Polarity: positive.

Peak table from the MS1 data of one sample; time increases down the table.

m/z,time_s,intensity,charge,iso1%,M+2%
433.343,920,6.4e1,-,-,-
624.624,920,5.0e1,-,-,-
616.564,920,4.8e1,-,-,-
496.466,920,1.5e2,-,-,-
572.455,920,1.3e2,-,-,-
534.486,920,1.3e2,-,-,-
115.964,920,8.1e1,-,-,-
497.468,920,8.0e1,-,-,-
335.271,920,7.9e1,-,-,-
451.383,920,7.8e1,-,-,-
588.527,920,6.7e1,-,-,-
449.372,920,6.4e1,-,-,-
716.535,920,6.0e1,-,-,-
407.331,920,5.0e1,-,-,-
273.160,920,4.0e1,-,-,-
660.488,920,3.8e1,-,-,-
630.577,921,7.5e1,-,-,-
156.991,921,4.1e1,-,-,-
559.129,921,9.4e1,-,-,-
410.346,921,8.9e1,-,-,-
491.423,921,8.3e1,-,-,-
672.529,921,5.8e1,-,-,-
616.456,921,5.3e1,-,-,-
462.394,921,5.1e1,-,-,-
619.587,921,4.9e1,-,-,-
391.278,921,4.5e1,-,-,-
355.064,921,3.9e1,-,-,-
517.434,922,9.4e1,-,-,-
556.168,922,9.3e1,-,-,-
523.490,922,9.1e1,-,-,-
574.521,922,8.4e1,-,-,-
540.427,922,8.3e1,-,-,-
465.406,922,7.9e1,-,-,-
463.384,922,7.6e1,-,-,-
554.559,922,7.1e1,-,-,-
366.313,922,6.6e1,-,-,-
409.343,922,5.9e1,-,-,-
494.801,922,5.7e1,-,-,-
602.545,922,5.6e1,-,-,-
149.020,922,4.7e1,-,-,-
579.558,922,4.6e1,-,-,-
747.548,922,4.5e1,-,-,-
613.515,922,4.5e1,-,-,-
664.661,922,3.8e1,-,-,-
555.172,922,1.1e2,-,-,-
186.980,922,1.1e2,-,-,-
521.470,922,9.2e1,-,-,-
516.437,922,7.1e1,-,-,-
634.621,922,6.5e1,-,-,-
374.097,922,4.4e1,-,-,-
460.372,922,4.0e1,-,-,-
631.590,922,3.9e1,-,-,-
511.386,922,3.8e1,-,-,-
401.282,923,8.3e1,-,-,-
484.488,923,6.1e1,-,-,-
486.385,923,4.2e1,-,-,-
572.467,923,1.2e2,-,-,-
546.490,923,1.0e2,-,-,-
551.517,923,7.5e1,-,-,-
582.578,923,6.9e1,-,-,-
436.361,923,6.3e1,-,-,-
457.337,923,5.6e1,-,-,-
393.311,923,4.4e1,-,-,-
526.423,924,1.3e2,-,-,-
608.595,924,1.1e2,-,-,-
424.360,924,9.7e1,-,-,-
584.473,924,8.5e1,-,-,-
479.421,924,7.7e1,-,-,-
463.394,924,7.0e1,-,-,-
145.955,924,6.9e1,-,-,-
559.489,924,6.5e1,-,-,-
557.460,924,6.1e1,-,-,-
245.878,924,5.5e1,-,-,-
448.374,924,4.8e1,-,-,-
217.103,924,3.9e1,-,-,-
592.562,924,9.0e1,-,-,-
335.281,924,8.8e1,-,-,-
543.443,924,7.1e1,-,-,-
563.529,924,6.9e1,-,-,-
459.343,924,6.8e1,-,-,-
525.508,924,6.5e1,-,-,-
447.349,924,6.3e1,-,-,-
514.425,924,5.7e1,-,-,-
379.297,924,5.6e1,-,-,-
499.395,924,5.6e1,-,-,-
149.023,924,5.4e1,-,-,-
596.612,924,5.4e1,-,-,-
449.365,924,5.2e1,-,-,-
577.386,924,4.5e1,-,-,-
614.478,925,1.1e2,-,-,-
495.454,925,9.4e1,-,-,-
590.547,925,9.0e1,-,-,-
423.350,925,8.8e1,-,-,-
422.359,925,7.7e1,-,-,-
553.440,925,7.0e1,-,-,-
470.455,925,7.0e1,-,-,-
443.329,925,6.9e1,-,-,-
501.403,925,6.1e1,-,-,-
437.363,925,6.0e1,-,-,-
270.273,925,5.7e1,-,-,-
363.283,925,4.4e1,-,-,-
635.609,925,4.4e1,-,-,-
351.269,925,3.8e1,-,-,-
527.427,925,7.5e1,-,-,-
610.607,925,7.1e1,-,-,-
357.259,925,6.3e1,-,-,-
291.247,925,4.5e1,-,-,-
690.671,925,4.3e1,-,-,-
760.581,925,3.8e1,-,-,-
454.384,926,1.4e2,-,-,-
507.457,926,1.1e2,-,-,-
531.444,926,1.1e2,-,-,-
554.551,926,7.9e1,-,-,-
592.570,926,7.6e1,-,-,-
636.631,926,6.4e1,-,-,-
450.386,926,5.6e1,-,-,-
471.351,926,5.2e1,-,-,-
286.904,926,4.9e1,-,-,-
427.382,926,3.9e1,-,-,-
532.471,926,1.1e2,-,-,-
478.428,926,9.8e1,-,-,-
523.482,926,9.2e1,-,-,-
598.497,926,7.6e1,-,-,-
512.513,926,6.9e1,-,-,-
579.547,926,6.0e1,-,-,-
462.384,926,5.7e1,-,-,-
442.426,926,5.1e1,-,-,-
431.324,926,4.3e1,-,-,-
504.439,927,9.8e1,-,-,-
608.589,927,9.8e1,-,-,-
547.484,927,8.5e1,-,-,-
284.904,927,8.1e1,-,-,-
409.345,927,6.5e1,-,-,-
429.308,927,6.2e1,-,-,-
494.806,927,4.8e1,-,-,-
273.163,927,4.4e1,-,-,-
491.425,927,8.3e1,-,-,-
540.443,927,8.1e1,-,-,-
558.494,927,6.7e1,-,-,-
366.318,927,6.7e1,-,-,-
593.565,927,6.3e1,-,-,-
339.274,927,3.8e1,-,-,-
535.482,928,9.5e1,-,-,-
479.425,928,8.0e1,-,-,-
501.392,928,7.3e1,-,-,-
453.780,928,5.5e1,-,-,-
567.554,928,5.0e1,-,-,-
506.460,928,1.3e2,-,-,-
480.444,928,1.1e2,-,-,-
521.474,928,9.2e1,-,-,-
463.384,928,7.4e1,-,-,-
271.272,928,7.2e1,-,-,-
670.572,928,7.0e1,-,-,-
511.383,928,5.0e1,-,-,-
448.367,928,4.4e1,-,-,-
518.454,929,1.1e2,-,-,-
484.477,929,7.8e1,-,-,-
540.433,929,7.6e1,-,-,-
541.440,929,7.5e1,-,-,-
464.408,929,7.5e1,-,-,-
577.529,929,7.1e1,-,-,-
624.627,929,6.6e1,-,-,-
397.334,929,6.0e1,-,-,-
641.533,929,4.9e1,-,-,-
700.543,929,3.9e1,-,-,-
537.494,930,9.2e1,-,-,-
618.580,930,8.7e1,-,-,-
516.429,930,6.6e1,-,-,-
457.343,930,6.3e1,-,-,-
499.385,930,6.1e1,-,-,-
674.639,930,5.1e1,-,-,-
539.416,930,4.0e1,-,-,-
494.457,930,1.5e2,-,-,-
334.304,930,1.3e2,-,-,-
466.413,930,1.1e2,-,-,-
566.545,930,1.1e2,-,-,-
544.467,930,8.3e1,-,-,-
539.527,930,5.1e1,-,-,-
302.894,930,3.8e1,-,-,-
463.393,931,8.3e1,-,-,-
449.372,931,8.0e1,-,-,-
501.400,931,7.6e1,-,-,-
598.503,931,7.6e1,-,-,-
659.500,931,4.8e1,-,-,-
394.339,931,4.4e1,-,-,-
431.319,931,4.1e1,-,-,-
492.443,931,1.2e2,-,-,-
580.556,931,1.1e2,1,54,-
549.498,931,1.0e2,-,-,-
512.399,931,9.5e1,-,-,-
584.482,931,9.5e1,-,-,-
513.410,931,8.9e1,-,-,-
451.386,931,8.0e1,-,-,-
543.451,931,7.9e1,-,-,-
558.483,931,7.6e1,-,-,-
585.492,931,7.4e1,-,-,-
660.633,931,6.0e1,-,-,-
690.658,931,5.1e1,-,-,-
467.341,931,5.0e1,-,-,-
707.491,931,4.3e1,-,-,-
528.542,931,4.2e1,-,-,-
500.500,931,4.2e1,-,-,-
452.394,932,1.1e2,-,-,-
480.438,932,1.1e2,-,-,-
503.421,932,9.4e1,-,-,-
498.491,932,8.5e1,1,37,-
459.334,932,7.6e1,-,-,-
245.877,932,5.6e1,-,-,-
446.334,932,5.3e1,-,-,-
619.433,932,5.2e1,-,-,-
583.476,932,4.9e1,-,-,-
462.393,932,4.8e1,-,-,-
453.783,932,4.6e1,-,-,-
669.569,932,4.5e1,-,-,-
623.618,932,4.3e1,-,-,-
336.297,932,3.8e1,-,-,-
243.881,932,1.3e2,-,-,-
529.432,932,1.2e2,-,-,-
574.514,932,1.1e2,-,-,-
519.450,932,1.0e2,-,-,-
523.480,932,1.0e2,-,-,-
530.445,932,9.9e1,-,-,-
441.360,932,9.0e1,-,-,-
421.340,932,8.7e1,-,-,-
604.572,932,7.5e1,-,-,-
473.372,932,7.3e1,-,-,-
656.563,932,7.2e1,-,-,-
271.266,932,6.8e1,-,-,-
568.560,932,6.6e1,-,-,-
632.597,932,6.5e1,-,-,-
904.682,932,4.5e1,-,-,-
351.267,932,4.5e1,-,-,-
667.515,932,4.3e1,-,-,-
553.433,932,4.3e1,-,-,-
527.522,932,4.0e1,-,-,-
445.318,933,1.0e2,-,-,-
512.409,933,7.7e1,-,-,-
621.598,933,7.3e1,-,-,-
575.525,933,5.5e1,-,-,-
149.947,933,4.2e1,-,-,-
594.577,933,1.1e2,-,-,-
578.544,933,1.1e2,-,-,-
521.465,933,1.1e2,-,-,-
495.452,933,1.0e2,-,-,-
473.362,933,7.3e1,-,-,-
391.285,933,6.5e1,-,-,-
790.571,933,4.5e1,-,-,-
647.611,933,4.3e1,-,-,-
649.627,933,4.0e1,-,-,-
401.281,934,9.4e1,1,35,-
650.644,934,6.3e1,-,-,-
664.656,934,5.8e1,-,-,-
672.516,934,4.8e1,-,-,-
751.502,934,4.6e1,-,-,-
618.571,934,8.4e1,-,-,-
703.539,934,5.3e1,-,-,-
638.638,934,5.1e1,-,-,-
577.405,934,4.6e1,-,-,-
273.159,934,4.3e1,-,-,-
661.630,934,4.2e1,-,-,-
614.478,935,1.3e2,-,-,-
512.506,935,1.0e2,-,-,-
284.910,935,9.4e1,-,-,-
419.330,935,8.0e1,-,-,-
579.545,935,7.3e1,-,-,-
603.531,935,6.6e1,-,-,-
716.539,935,6.2e1,-,-,-
409.342,935,5.9e1,-,-,-
626.535,935,5.3e1,-,-,-
500.395,935,4.2e1,-,-,-
606.578,935,1.1e2,-,-,-
526.518,935,1.0e2,-,-,-
480.433,935,9.9e1,-,-,-
512.398,935,8.7e1,-,-,-
470.456,935,8.3e1,-,-,-
571.468,935,7.8e1,-,-,-
639.523,935,4.9e1,-,-,-
477.406,936,1.0e2,-,-,-
537.498,936,1.0e2,-,-,-
515.410,936,8.7e1,-,-,-
425.367,936,6.1e1,-,-,-
456.439,936,5.5e1,-,-,-
423.344,936,1.0e2,-,-,-
476.401,936,8.6e1,-,-,-
544.474,936,8.6e1,-,-,-
559.470,936,8.1e1,-,-,-
516.436,936,7.8e1,-,-,-
553.537,936,6.5e1,-,-,-
664.650,936,4.9e1,-,-,-
672.640,936,4.2e1,-,-,-
678.254,936,4.0e1,-,-,-
286.902,936,3.9e1,-,-,-
523.487,937,1.1e2,-,-,-
620.598,937,1.1e2,-,-,-
549.505,937,9.9e1,-,-,-
335.276,937,9.2e1,-,-,-
473.358,937,8.4e1,-,-,-
464.402,937,8.0e1,-,-,-
650.636,937,7.6e1,-,-,-
598.490,937,6.8e1,-,-,-
624.637,937,5.3e1,-,-,-
377.292,937,5.3e1,-,-,-
363.279,937,4.7e1,-,-,-
474.381,937,4.3e1,-,-,-
444.336,937,3.9e1,-,-,-
365.277,937,3.8e1,-,-,-
751.511,937,3.8e1,-,-,-
529.420,937,1.2e2,-,-,-
507.450,937,1.1e2,-,-,-
604.565,937,1.0e2,-,-,-
702.524,937,8.4e1,-,-,-
591.549,937,7.2e1,-,-,-
540.435,937,6.6e1,-,-,-
569.461,937,5.6e1,-,-,-
486.379,937,5.2e1,-,-,-
336.288,937,5.2e1,-,-,-
584.479,938,8.7e1,-,-,-
284.906,938,8.0e1,-,-,-
596.601,938,7.2e1,-,-,-
379.302,938,7.0e1,-,-,-
589.540,938,5.7e1,-,-,-
149.022,938,5.2e1,-,-,-
142.989,938,4.9e1,-,-,-
245.879,938,4.8e1,-,-,-
480.442,938,1.1e2,-,-,-
551.520,938,9.9e1,-,-,-
616.563,938,7.1e1,-,-,-
582.591,938,6.5e1,-,-,-
469.438,938,6.4e1,-,-,-
436.367,938,6.3e1,-,-,-
408.347,938,6.2e1,-,-,-
407.327,938,6.0e1,-,-,-
676.648,938,5.9e1,-,-,-
747.557,938,4.6e1,-,-,-
669.573,938,3.8e1,-,-,-
452.396,939,8.7e1,-,-,-
643.557,939,6.3e1,-,-,-
502.420,939,5.5e1,-,-,-
703.531,939,4.6e1,-,-,-
420.340,939,4.3e1,-,-,-
575.406,939,3.8e1,-,-,-
590.548,939,1.1e2,-,-,-
612.526,939,9.1e1,-,-,-
467.421,939,9.1e1,-,-,-
437.364,939,8.3e1,-,-,-
451.389,939,8.1e1,-,-,-
624.619,939,7.7e1,-,-,-
616.466,939,7.3e1,-,-,-
644.592,939,6.6e1,-,-,-
541.541,939,5.2e1,-,-,-
630.462,939,4.7e1,-,-,-
514.520,939,4.1e1,-,-,-
494.800,939,3.9e1,-,-,-
660.476,939,3.9e1,-,-,-
571.459,940,1.1e2,-,-,-
634.611,940,9.9e1,1,49,-
511.490,940,9.2e1,-,-,-
516.425,940,8.2e1,-,-,-
380.325,940,7.4e1,-,-,-
483.455,940,7.2e1,-,-,-
700.534,940,4.6e1,-,-,-
351.263,940,4.6e1,-,-,-
513.517,940,4.5e1,-,-,-
103.957,940,4.1e1,-,-,-
393.315,940,4.1e1,-,-,-
580.564,940,1.2e2,-,-,-
447.354,940,9.3e1,-,-,-
545.463,940,8.8e1,-,-,-
577.534,940,8.4e1,-,-,-
539.516,940,8.3e1,-,-,-
579.552,940,8.1e1,-,-,-
598.505,940,7.8e1,-,-,-
467.413,940,6.7e1,-,-,-
384.342,940,5.7e1,-,-,-
469.344,940,5.2e1,-,-,-
663.657,940,3.9e1,-,-,-
564.533,941,1.4e2,-,-,-
563.519,941,9.1e1,-,-,-
605.558,941,6.7e1,-,-,-
528.533,941,5.1e1,-,-,-
446.340,941,4.7e1,-,-,-
581.477,941,4.6e1,-,-,-
560.503,941,1.3e2,-,-,-
498.396,941,1.1e2,-,-,-
487.376,941,1.0e2,-,-,-
632.594,941,9.5e1,-,-,-
603.554,941,4.9e1,-,-,-
523.480,942,1.2e2,-,-,-
401.284,942,1.1e2,-,-,-
583.472,942,6.5e1,-,-,-
427.378,942,6.1e1,-,-,-
511.383,942,4.9e1,-,-,-
514.422,942,4.6e1,-,-,-
533.360,942,4.5e1,-,-,-
509.469,942,1.1e2,-,-,-
504.432,942,9.0e1,-,-,-
525.502,942,8.1e1,-,-,-
659.519,942,7.4e1,-,-,-
384.337,942,5.8e1,-,-,-
282.278,942,5.6e1,-,-,-
